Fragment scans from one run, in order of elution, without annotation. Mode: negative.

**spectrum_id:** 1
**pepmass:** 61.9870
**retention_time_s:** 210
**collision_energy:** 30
61.9870;999
$$$$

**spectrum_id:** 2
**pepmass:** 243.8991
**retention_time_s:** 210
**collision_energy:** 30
61.9870;999
151.9125;22
197.9059;403
243.8993;419
$$$$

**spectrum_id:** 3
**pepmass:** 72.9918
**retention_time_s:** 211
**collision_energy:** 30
72.9918;999
$$$$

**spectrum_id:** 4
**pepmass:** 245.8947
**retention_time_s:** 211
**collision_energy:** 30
61.9870;999
63.9913;16
153.9076;15
199.9012;409
213.9611;15
245.8947;382
$$$$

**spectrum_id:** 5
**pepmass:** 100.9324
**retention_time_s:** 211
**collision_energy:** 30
59.0124;21
60.0446;16
64.9000;15
69.0091;14
73.0280;28
100.9324;999
$$$$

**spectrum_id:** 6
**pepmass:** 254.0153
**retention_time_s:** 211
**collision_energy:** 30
61.9870;999
161.8561;11
$$$$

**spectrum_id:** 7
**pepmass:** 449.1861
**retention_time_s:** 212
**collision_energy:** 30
61.9870;999
62.9841;19
$$$$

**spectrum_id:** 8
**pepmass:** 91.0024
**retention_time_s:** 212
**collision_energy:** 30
50.0710;870
58.6233;999
84.4934;840
84.7666;948
$$$$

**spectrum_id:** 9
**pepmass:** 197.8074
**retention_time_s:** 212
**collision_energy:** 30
61.9870;65
154.0496;13
160.8413;376
162.8382;999
197.8074;903
$$$$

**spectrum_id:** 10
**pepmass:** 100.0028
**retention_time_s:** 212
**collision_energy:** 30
53.1834;30
58.6820;30
72.9918;999
74.2198;30
78.1565;28
83.3869;34
$$$$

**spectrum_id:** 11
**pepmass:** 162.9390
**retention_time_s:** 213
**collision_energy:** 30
59.0125;51
61.9870;999
71.0124;24
91.0541;13
116.9199;22
$$$$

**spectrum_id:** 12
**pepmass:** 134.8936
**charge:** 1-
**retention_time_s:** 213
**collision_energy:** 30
92.0553;5
99.9248;9
109.1484;6
134.8936;999
$$$$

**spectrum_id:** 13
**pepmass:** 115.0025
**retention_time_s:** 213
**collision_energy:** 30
56.0824;226
71.0125;999
$$$$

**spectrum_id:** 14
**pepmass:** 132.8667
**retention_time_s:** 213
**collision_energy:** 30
59.0125;8
71.0125;14
115.0025;37
132.8668;999
$$$$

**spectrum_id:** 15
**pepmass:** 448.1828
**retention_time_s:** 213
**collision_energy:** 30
61.9870;999
$$$$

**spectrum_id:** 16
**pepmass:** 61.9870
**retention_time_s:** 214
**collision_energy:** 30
61.9870;999
$$$$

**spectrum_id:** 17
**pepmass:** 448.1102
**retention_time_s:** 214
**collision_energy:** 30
61.9870;999
$$$$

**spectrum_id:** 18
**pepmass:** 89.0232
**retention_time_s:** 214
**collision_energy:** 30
59.0125;182
71.0126;57
79.9892;39
89.0231;999
$$$$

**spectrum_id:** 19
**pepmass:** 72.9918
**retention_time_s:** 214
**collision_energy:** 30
72.9918;999
$$$$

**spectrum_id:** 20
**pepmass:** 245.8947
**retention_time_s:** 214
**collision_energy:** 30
61.9870;999
153.9078;21
199.9013;416
245.8950;360
$$$$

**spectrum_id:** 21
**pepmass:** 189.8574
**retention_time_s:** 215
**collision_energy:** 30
61.9870;176
101.9505;11
117.9141;29
125.9998;14
143.8642;999
146.0603;17
161.8749;489
175.0033;42
189.8574;136
$$$$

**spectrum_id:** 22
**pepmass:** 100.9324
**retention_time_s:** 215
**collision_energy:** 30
59.0123;15
60.0765;12
73.0280;28
100.9323;999
$$$$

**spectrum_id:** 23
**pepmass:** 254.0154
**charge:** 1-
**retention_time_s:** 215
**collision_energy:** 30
61.9870;999
213.3475;34
$$$$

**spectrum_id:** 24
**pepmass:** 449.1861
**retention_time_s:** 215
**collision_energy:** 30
61.9870;999
62.9840;16
$$$$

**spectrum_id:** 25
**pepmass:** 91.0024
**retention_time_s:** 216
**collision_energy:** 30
52.0940;943
54.2050;999
57.3987;994
$$$$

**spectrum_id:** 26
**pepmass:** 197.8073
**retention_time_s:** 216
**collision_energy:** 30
61.9870;31
154.0867;23
160.8413;330
162.8382;885
197.8074;999
$$$$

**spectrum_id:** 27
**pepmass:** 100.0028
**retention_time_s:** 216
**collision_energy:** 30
50.5645;21
52.3978;20
57.0979;21
67.2155;24
72.9918;999
88.6221;25
$$$$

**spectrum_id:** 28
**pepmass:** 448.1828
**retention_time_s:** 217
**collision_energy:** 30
61.9870;999
$$$$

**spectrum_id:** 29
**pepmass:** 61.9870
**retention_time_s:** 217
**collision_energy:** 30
61.9870;999
$$$$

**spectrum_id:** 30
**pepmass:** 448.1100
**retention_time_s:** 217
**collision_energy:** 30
61.9870;999
$$$$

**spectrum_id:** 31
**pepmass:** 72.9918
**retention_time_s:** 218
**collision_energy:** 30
72.9918;999
$$$$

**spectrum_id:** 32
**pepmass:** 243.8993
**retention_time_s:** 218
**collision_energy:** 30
61.9870;999
99.9245;26
151.9129;20
173.9621;12
197.9059;403
243.8993;396
$$$$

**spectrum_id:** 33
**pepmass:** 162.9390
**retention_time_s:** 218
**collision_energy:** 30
59.0125;88
61.9870;999
71.0125;19
$$$$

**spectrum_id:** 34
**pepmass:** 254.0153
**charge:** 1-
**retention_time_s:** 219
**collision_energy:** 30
61.9870;999
173.0082;13
217.8505;13
$$$$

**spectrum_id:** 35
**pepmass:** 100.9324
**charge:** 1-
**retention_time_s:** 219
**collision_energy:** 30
73.0281;35
100.9323;999
$$$$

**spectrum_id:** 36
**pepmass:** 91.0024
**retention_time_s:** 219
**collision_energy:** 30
83.1476;999
$$$$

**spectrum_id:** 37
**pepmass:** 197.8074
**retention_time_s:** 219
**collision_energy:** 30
61.9870;19
84.0443;10
154.0309;12
154.0498;9
154.0865;69
160.8413;343
162.8382;893
197.8074;999
$$$$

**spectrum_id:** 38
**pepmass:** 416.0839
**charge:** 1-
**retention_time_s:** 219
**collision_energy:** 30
61.9870;999
$$$$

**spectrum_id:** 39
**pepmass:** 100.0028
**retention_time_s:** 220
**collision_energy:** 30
58.2253;19
63.3978;18
72.9918;999
80.3160;23
$$$$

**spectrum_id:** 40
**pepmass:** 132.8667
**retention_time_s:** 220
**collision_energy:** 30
59.0126;9
71.0123;17
115.0024;25
132.8668;999
$$$$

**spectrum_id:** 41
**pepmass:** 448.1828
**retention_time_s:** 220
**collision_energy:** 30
61.9870;999
$$$$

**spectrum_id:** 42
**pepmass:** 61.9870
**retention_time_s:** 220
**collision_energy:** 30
61.9870;999
$$$$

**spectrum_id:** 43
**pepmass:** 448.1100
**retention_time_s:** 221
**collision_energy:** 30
61.9870;999
$$$$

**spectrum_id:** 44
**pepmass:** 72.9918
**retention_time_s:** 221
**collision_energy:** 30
72.9918;999
$$$$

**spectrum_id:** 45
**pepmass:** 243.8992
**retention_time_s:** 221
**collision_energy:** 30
61.9870;999
99.9245;38
173.9616;19
197.9059;415
243.8994;369
$$$$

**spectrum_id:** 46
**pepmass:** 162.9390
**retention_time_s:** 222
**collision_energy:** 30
59.0125;105
61.9870;999
71.0126;24
73.0283;18
91.0536;15
$$$$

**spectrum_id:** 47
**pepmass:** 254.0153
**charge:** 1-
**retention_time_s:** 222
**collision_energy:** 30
61.9870;999
173.0084;21
217.8505;15
$$$$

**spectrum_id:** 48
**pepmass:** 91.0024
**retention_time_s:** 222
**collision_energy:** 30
55.6143;999
79.4718;832
87.8546;903
$$$$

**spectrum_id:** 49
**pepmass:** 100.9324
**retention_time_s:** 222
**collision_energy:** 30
62.0566;16
72.9918;17
73.0283;20
84.0399;15
100.9323;999
$$$$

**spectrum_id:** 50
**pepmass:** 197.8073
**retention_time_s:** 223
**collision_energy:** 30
61.9871;23
154.0307;22
154.0501;13
154.0862;41
160.8412;345
162.8382;875
197.8074;999
$$$$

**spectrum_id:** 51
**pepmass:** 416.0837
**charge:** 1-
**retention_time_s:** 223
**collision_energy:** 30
61.9870;999
$$$$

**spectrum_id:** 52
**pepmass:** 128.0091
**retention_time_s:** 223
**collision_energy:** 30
65.0364;94
82.0285;291
84.0441;98
128.0105;999
$$$$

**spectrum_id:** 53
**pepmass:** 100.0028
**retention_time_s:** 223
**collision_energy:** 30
53.3321;15
57.2831;16
72.1621;14
72.9918;999
$$$$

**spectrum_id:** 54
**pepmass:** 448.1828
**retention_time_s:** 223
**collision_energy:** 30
61.9870;999
$$$$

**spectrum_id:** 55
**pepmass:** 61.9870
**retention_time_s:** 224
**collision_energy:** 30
61.9870;999
$$$$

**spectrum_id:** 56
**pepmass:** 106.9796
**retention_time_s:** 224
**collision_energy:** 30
79.9561;340
80.9640;82
106.9797;999
$$$$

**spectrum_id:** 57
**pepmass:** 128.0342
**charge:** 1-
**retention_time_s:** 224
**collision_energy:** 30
79.9043;8
128.0342;999
$$$$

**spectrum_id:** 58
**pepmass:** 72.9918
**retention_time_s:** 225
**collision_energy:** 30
72.9918;999
$$$$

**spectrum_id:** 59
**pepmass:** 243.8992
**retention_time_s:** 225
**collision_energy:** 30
61.9870;999
99.9247;74
151.9124;13
173.9621;42
197.9059;413
197.9267;14
217.8677;12
243.8994;412
$$$$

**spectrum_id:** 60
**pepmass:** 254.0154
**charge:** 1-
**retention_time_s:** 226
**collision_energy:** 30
61.9870;999
173.0081;19
213.7973;12
217.8511;14
$$$$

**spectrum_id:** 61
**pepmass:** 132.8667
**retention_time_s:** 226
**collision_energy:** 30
57.9260;9
71.0125;9
115.0026;37
132.8668;999
$$$$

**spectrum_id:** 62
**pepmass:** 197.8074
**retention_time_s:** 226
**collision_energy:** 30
61.9870;18
154.0308;26
154.0496;15
154.0864;14
160.8412;360
162.8056;11
162.8382;940
197.8074;999
$$$$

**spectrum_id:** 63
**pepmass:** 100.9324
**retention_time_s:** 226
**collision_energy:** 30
59.0123;22
73.0280;55
73.9952;19
100.9324;999
$$$$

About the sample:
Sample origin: Arabidopsis thaliana
Acquired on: Thermo Q Exactive HF hybrid Orbitrap
Preparation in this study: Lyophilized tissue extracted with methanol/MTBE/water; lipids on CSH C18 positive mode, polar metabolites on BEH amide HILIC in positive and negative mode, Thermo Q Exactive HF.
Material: plant tissue
Method: HILIC amide, negative mode
Data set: Arabidopsis Nit1 knockout metabolomics
